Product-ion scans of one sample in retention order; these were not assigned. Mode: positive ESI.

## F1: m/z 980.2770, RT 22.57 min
# +++ over 30%
139.936, 157.932, 239.095, 265.103, 299.061, 317.167, 355.070, 357.192, 360.027, 368.905, 429.088

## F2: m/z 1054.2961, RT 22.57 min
# ++ 5 to 30%
430.319, 489.144, 923.225, 930.544, 985.953, 987.719, 998.829, 1031.776, 1033.071
# +++ over 30%
354.904, 356.051, 429.088, 926.340, 964.781, 998.219, 1008.815, 1009.894, 1010.864

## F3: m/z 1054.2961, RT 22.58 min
# ++ 5 to 30%
185.893
# +++ over 30%
183.905, 199.195, 299.062, 339.127, 355.070, 359.028, 608.432, 914.734

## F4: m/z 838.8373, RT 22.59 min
# + up to 5%
431.486, 566.028, 568.261, 703.726, 771.383, 815.644
# ++ 5 to 30%
362.917, 430.793, 431.184, 498.995, 608.088, 634.821, 781.427, 792.781, 815.192
# +++ over 30%
566.922, 702.826, 770.825

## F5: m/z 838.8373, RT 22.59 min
# ++ 5 to 30%
93.095, 110.129, 127.849, 150.182, 150.889, 163.185, 177.845, 437.278, 552.072, 702.298, 818.472
# +++ over 30%
226.951, 362.926

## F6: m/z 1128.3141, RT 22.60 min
# ++ 5 to 30%
356.078, 429.415, 925.766, 947.654, 1004.700, 1010.555, 1061.567, 1076.811, 1082.991, 1106.724
# +++ over 30%
325.009, 341.032, 354.926, 429.089, 429.969, 992.713, 1060.234, 1083.621

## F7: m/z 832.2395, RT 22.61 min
# ++ 5 to 30%
250.927, 266.983, 281.099, 355.704, 428.939, 503.086, 560.938, 572.856, 577.139, 695.911, 763.562, 785.655, 785.997, 786.634, 809.469, 814.569, 815.477
# +++ over 30%
355.121

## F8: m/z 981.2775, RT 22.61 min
# ++ 5 to 30%
282.015, 431.082, 432.011, 506.030, 711.987, 813.699, 846.546, 846.942, 881.589, 914.707, 915.559, 924.376, 949.218, 959.834
# +++ over 30%
937.338, 937.758, 938.523, 960.620

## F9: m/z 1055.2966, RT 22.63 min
# +++ over 30%
129.123, 152.841, 157.909, 157.964, 206.859, 227.099, 239.094, 297.990, 298.124, 299.061, 355.070, 469.272, 471.959, 477.357, 498.423, 545.823, 673.563, 946.570

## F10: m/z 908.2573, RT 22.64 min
# ++ 5 to 30%
298.998, 356.145, 430.187, 839.643, 840.655, 862.067, 873.778, 885.388
# +++ over 30%
341.198, 355.124, 429.076, 431.171, 771.804, 772.720, 793.683, 839.956, 862.691, 891.277

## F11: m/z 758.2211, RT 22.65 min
# ++ 5 to 30%
265.073, 325.065, 326.988, 355.004, 415.105, 498.899, 622.761, 690.714, 711.604, 711.995, 712.629, 713.115, 724.396, 735.652
# +++ over 30%
280.998, 341.006, 429.147, 503.123

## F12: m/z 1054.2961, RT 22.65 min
# ++ 5 to 30%
324.852, 326.997, 342.113, 355.657, 503.954, 919.815, 988.242, 998.196, 1009.115
# +++ over 30%
340.896, 355.089, 356.061, 429.134, 503.007, 987.542, 1009.793, 1031.616, 1032.048

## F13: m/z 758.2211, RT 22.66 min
# ++ 5 to 30%
142.876, 177.032, 179.233, 220.912, 226.950, 281.052, 345.704, 355.069, 427.808, 429.088, 431.688
# +++ over 30%
299.062, 359.028, 415.036

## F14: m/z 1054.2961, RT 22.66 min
# ++ 5 to 30%
104.968, 116.147, 121.965
# +++ over 30%
225.043, 239.095, 299.062, 349.946, 355.071, 359.027, 572.111, 831.719, 943.170

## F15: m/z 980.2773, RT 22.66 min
# ++ 5 to 30%
281.040, 327.125, 430.944, 734.075, 776.702, 878.191, 899.779, 912.693, 934.362, 957.440
# +++ over 30%
340.963, 355.083, 415.057, 429.172, 503.148, 844.732, 934.773, 956.962

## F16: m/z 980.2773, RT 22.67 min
# ++ 5 to 30%
109.093, 109.969, 118.838, 139.068, 203.186, 225.042, 338.853, 437.439, 530.576, 548.605, 616.168
# +++ over 30%
299.061, 355.070, 359.028, 429.089

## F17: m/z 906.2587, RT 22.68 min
# ++ 5 to 30%
267.006, 325.127, 499.136, 503.081, 633.764, 634.921, 702.782, 770.788, 837.581, 838.587, 859.667, 860.249, 860.643, 882.645, 883.576
# +++ over 30%
340.997, 355.000, 429.121

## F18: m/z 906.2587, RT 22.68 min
# ++ 5 to 30%
122.116
# +++ over 30%
166.928, 239.095, 299.062, 318.386, 355.070, 359.028, 392.063, 429.088, 451.709

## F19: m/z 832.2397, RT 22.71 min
# ++ 5 to 30%
249.064, 266.914, 281.084, 326.858, 341.001, 355.661, 429.096, 503.164, 696.851, 763.735, 764.784, 785.772, 786.812, 797.935, 808.635, 809.726, 815.464
# +++ over 30%
355.104

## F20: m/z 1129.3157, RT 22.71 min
# ++ 5 to 30%
326.867, 414.839, 429.912, 430.522, 923.158, 926.542, 939.937, 1052.668, 1053.598, 1074.052
# +++ over 30%
340.986, 355.021, 429.008, 994.681, 1076.339, 1084.660, 1107.028, 1107.404

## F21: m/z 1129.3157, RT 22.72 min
# +++ over 30%
127.988, 129.155, 184.896, 268.137, 282.942, 299.062, 337.891, 345.812, 387.242, 421.817

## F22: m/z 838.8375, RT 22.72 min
# + up to 5%
703.694, 712.841, 808.985, 816.576, 820.525
# ++ 5 to 30%
362.913, 498.853, 566.888, 792.925, 801.461, 807.658, 815.458
# +++ over 30%
430.929, 634.855, 702.869, 770.816

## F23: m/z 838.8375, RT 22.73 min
# ++ 5 to 30%
107.908, 119.086, 125.936, 131.056, 185.838, 397.827, 584.472
# +++ over 30%
226.951, 362.926, 746.350

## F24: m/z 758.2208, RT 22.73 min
# + up to 5%
266.936, 327.074, 369.140, 498.909, 606.113, 712.052
# ++ 5 to 30%
248.928, 265.013, 299.046, 341.006, 354.955, 415.068, 429.100, 689.708, 711.684, 712.703
# +++ over 30%
281.060, 503.078

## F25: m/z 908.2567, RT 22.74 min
# ++ 5 to 30%
341.996, 635.772, 772.760
# +++ over 30%
325.032, 340.986, 342.840, 354.970, 356.033, 357.011, 429.161, 430.117, 431.112, 816.694, 840.188, 861.751, 862.750, 885.213, 891.445

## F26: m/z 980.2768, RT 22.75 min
# ++ 5 to 30%
324.907, 326.965, 415.015, 640.761, 844.763, 888.198, 914.917, 933.619, 957.795, 963.653
# +++ over 30%
281.097, 340.897, 355.096, 429.130, 503.073, 912.665, 934.725, 957.400

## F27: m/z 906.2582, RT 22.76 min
# ++ 5 to 30%
280.975, 325.066, 503.187, 566.978, 634.480, 634.882, 702.953, 769.747, 770.872, 837.483, 860.224, 869.968, 871.535, 883.244, 883.613
# +++ over 30%
341.087, 355.034, 429.067

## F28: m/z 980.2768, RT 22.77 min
# ++ 5 to 30%
98.093
# +++ over 30%
259.905, 299.062, 355.071, 359.028, 415.035, 429.088, 513.174, 544.937

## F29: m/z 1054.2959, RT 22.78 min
# ++ 5 to 30%
416.063, 430.021, 851.301, 855.687, 919.706, 929.995, 952.641, 976.564, 1008.436, 1008.904
# +++ over 30%
342.075, 355.084, 356.037, 429.041, 504.237, 918.693, 1009.655, 1024.111

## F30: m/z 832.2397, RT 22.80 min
# + up to 5%
746.844
# ++ 5 to 30%
251.072, 266.931, 281.089, 326.875, 340.987, 355.714, 429.138, 503.126, 695.734, 764.828, 779.286, 785.580, 785.949, 786.684, 815.555, 816.037
# +++ over 30%
355.059

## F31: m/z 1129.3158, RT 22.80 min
# ++ 5 to 30%
356.108, 356.977, 926.666, 953.559, 1028.680, 1038.659, 1039.507, 1060.971, 1062.049, 1084.645, 1106.182, 1112.576
# +++ over 30%
325.050, 355.022, 429.131, 430.042, 1084.327, 1107.323

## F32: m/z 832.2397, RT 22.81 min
# ++ 5 to 30%
94.939, 97.130, 113.963, 152.126, 158.897, 227.978, 239.094, 415.035, 540.614, 558.781, 635.820, 796.719
# +++ over 30%
299.061, 355.070

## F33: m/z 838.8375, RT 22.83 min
# + up to 5%
498.164, 567.181, 749.780, 791.661
# ++ 5 to 30%
362.913, 430.848, 464.206, 498.825, 702.504, 703.303, 771.880, 816.172, 821.629
# +++ over 30%
566.775, 634.805, 702.872, 770.851, 792.789

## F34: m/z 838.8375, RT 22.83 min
# ++ 5 to 30%
89.001, 112.936, 149.129, 166.129, 193.785, 197.153, 205.079, 207.809
# +++ over 30%
226.951, 302.782, 362.926, 515.003

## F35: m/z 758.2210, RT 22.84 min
# + up to 5%
325.123, 363.101
# ++ 5 to 30%
248.956, 264.991, 326.871, 340.988, 355.092, 414.943, 415.264, 498.915, 689.800, 690.670, 711.676, 711.978, 712.701
# +++ over 30%
281.054, 429.106, 503.141

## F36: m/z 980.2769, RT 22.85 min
# ++ 5 to 30%
327.025, 341.201, 429.405, 503.458, 776.809, 843.919, 912.545, 933.784, 956.605, 957.434
# +++ over 30%
280.933, 340.866, 355.093, 415.039, 428.987, 503.098, 844.599, 934.584

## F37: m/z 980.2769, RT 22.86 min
# ++ 5 to 30%
116.920, 121.918
# +++ over 30%
181.025, 239.094, 254.736, 279.764, 289.873, 299.062, 300.869, 323.973, 355.069, 359.029, 394.084, 415.035, 723.413, 725.184

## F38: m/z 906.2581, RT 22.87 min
# ++ 5 to 30%
281.056, 498.819, 566.861, 633.693, 635.048, 702.852, 769.954, 770.827, 837.284, 838.784, 860.810, 876.116, 882.728, 883.306, 888.791
# +++ over 30%
341.070, 355.073, 429.150

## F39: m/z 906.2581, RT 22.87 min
# ++ 5 to 30%
107.020, 111.926, 145.010, 178.094, 189.208, 225.014, 252.164, 296.857, 337.377, 667.604
# +++ over 30%
239.095, 299.061, 355.070, 359.028, 429.089

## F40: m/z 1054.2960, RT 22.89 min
# ++ 5 to 30%
324.977, 327.028, 341.998, 355.410, 851.782, 1023.342
# +++ over 30%
341.108, 354.959, 356.017, 430.211, 503.050, 978.530, 987.608, 1008.552, 1009.070, 1009.597, 1009.897, 1032.414

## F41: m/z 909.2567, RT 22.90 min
# ++ 5 to 30%
95.908, 96.103, 97.949, 115.860, 123.987, 124.027, 125.035, 141.931, 147.097, 157.826, 195.229
# +++ over 30%
147.104, 147.110, 147.123, 340.775, 530.012

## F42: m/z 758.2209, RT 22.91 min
# ++ 5 to 30%
249.108, 264.956, 267.033, 325.252, 355.083, 415.065, 430.981, 498.934, 504.148, 621.755, 689.854, 710.315, 711.697, 712.761
# +++ over 30%
281.093, 341.049, 429.092, 503.100

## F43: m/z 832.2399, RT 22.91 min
# + up to 5%
266.851, 284.993, 326.935, 503.129, 696.739
# ++ 5 to 30%
250.955, 280.987, 341.031, 356.048, 429.038, 492.977, 628.695, 695.906, 764.740, 786.736, 809.043, 813.583
# +++ over 30%
355.069

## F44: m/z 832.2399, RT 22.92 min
# ++ 5 to 30%
114.850, 124.033, 125.928, 129.001, 146.146, 147.100, 147.119, 147.125, 240.797, 313.248, 407.335, 427.753, 450.957
# +++ over 30%
147.106, 147.113, 239.095, 299.061, 355.070

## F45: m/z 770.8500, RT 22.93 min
# ++ 5 to 30%
362.881, 498.661, 566.257, 634.213, 669.211, 686.626, 703.161, 704.719, 724.761, 725.274, 748.454, 749.058, 753.935
# +++ over 30%
431.001, 498.975, 566.774, 634.887, 702.839

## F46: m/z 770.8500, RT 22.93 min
# ++ 5 to 30%
99.876, 108.893, 132.903, 140.831, 182.976, 358.685, 401.921, 508.234, 557.409, 593.717, 644.568
# +++ over 30%
226.951, 362.927

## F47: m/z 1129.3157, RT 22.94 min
# ++ 5 to 30%
324.986, 892.880, 986.321, 994.323, 1005.170, 1050.681, 1051.525, 1107.150, 1112.622, 1119.975
# +++ over 30%
341.033, 342.884, 429.088, 430.015, 1083.536, 1083.954, 1084.552, 1107.603

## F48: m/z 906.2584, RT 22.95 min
# ++ 5 to 30%
267.070, 324.845, 634.858, 744.991, 769.822, 770.861, 788.480, 813.965, 818.632, 838.763, 859.729, 860.570, 882.712, 883.791
# +++ over 30%
341.078, 355.114, 429.087, 702.879

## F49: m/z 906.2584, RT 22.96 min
# ++ 5 to 30%
103.081, 128.112
# +++ over 30%
257.042, 355.070, 359.029, 410.883, 429.090, 509.044, 568.508, 594.422, 706.289, 780.810

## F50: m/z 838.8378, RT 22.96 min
# + up to 5%
635.198, 678.865, 703.311
# ++ 5 to 30%
362.905, 498.974, 771.305, 792.725, 793.096, 793.824, 800.181, 802.948, 812.429, 815.698
# +++ over 30%
430.855, 566.830, 634.813, 702.790, 770.839

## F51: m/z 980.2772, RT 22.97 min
# ++ 5 to 30%
281.023, 902.078, 912.900, 920.853, 957.737, 971.251
# +++ over 30%
324.946, 341.034, 355.094, 429.054, 503.215, 708.836, 776.764, 844.812, 911.614, 933.810, 934.642, 957.035

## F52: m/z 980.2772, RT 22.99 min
# ++ 5 to 30%
167.056, 194.021, 262.094, 295.103, 507.064, 616.872, 646.569
# +++ over 30%
225.043, 239.095, 299.061, 355.071, 359.028, 383.285, 429.091, 552.749, 607.833, 853.033, 924.030

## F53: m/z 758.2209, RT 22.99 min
# + up to 5%
280.703, 430.776, 691.667, 735.232
# ++ 5 to 30%
248.975, 264.985, 324.888, 340.964, 355.070, 415.087, 619.148, 689.799, 690.710, 711.931, 712.787
# +++ over 30%
281.023, 429.099, 503.129

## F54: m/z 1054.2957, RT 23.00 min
# ++ 5 to 30%
400.971, 782.812, 917.680, 918.310, 962.788, 1031.392, 1031.871, 1036.149
# +++ over 30%
325.013, 341.008, 355.041, 429.052, 503.056, 781.981, 881.883, 1007.721, 1008.462, 1008.809

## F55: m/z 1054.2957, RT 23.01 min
# ++ 5 to 30%
105.126, 115.838, 119.121, 216.031, 245.826
# +++ over 30%
225.043, 239.095, 299.062, 327.719, 355.070, 359.029, 431.431, 818.099

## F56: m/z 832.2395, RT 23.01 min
# ++ 5 to 30%
266.914, 295.061, 324.944, 327.128, 340.984, 415.229, 429.243, 696.227, 747.752, 763.576, 764.766, 785.708, 786.720, 809.456, 809.810, 815.420
# +++ over 30%
281.036, 355.078

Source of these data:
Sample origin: Komagataella phaffii
Instrument: Orbitrap ID-X
Material: yeast cells
Method: reverse phase, positive mode, MSn (MS3) on Orbitrap ID-X
Dataset: Komagataella phaffii lipids RP IDX
Accession: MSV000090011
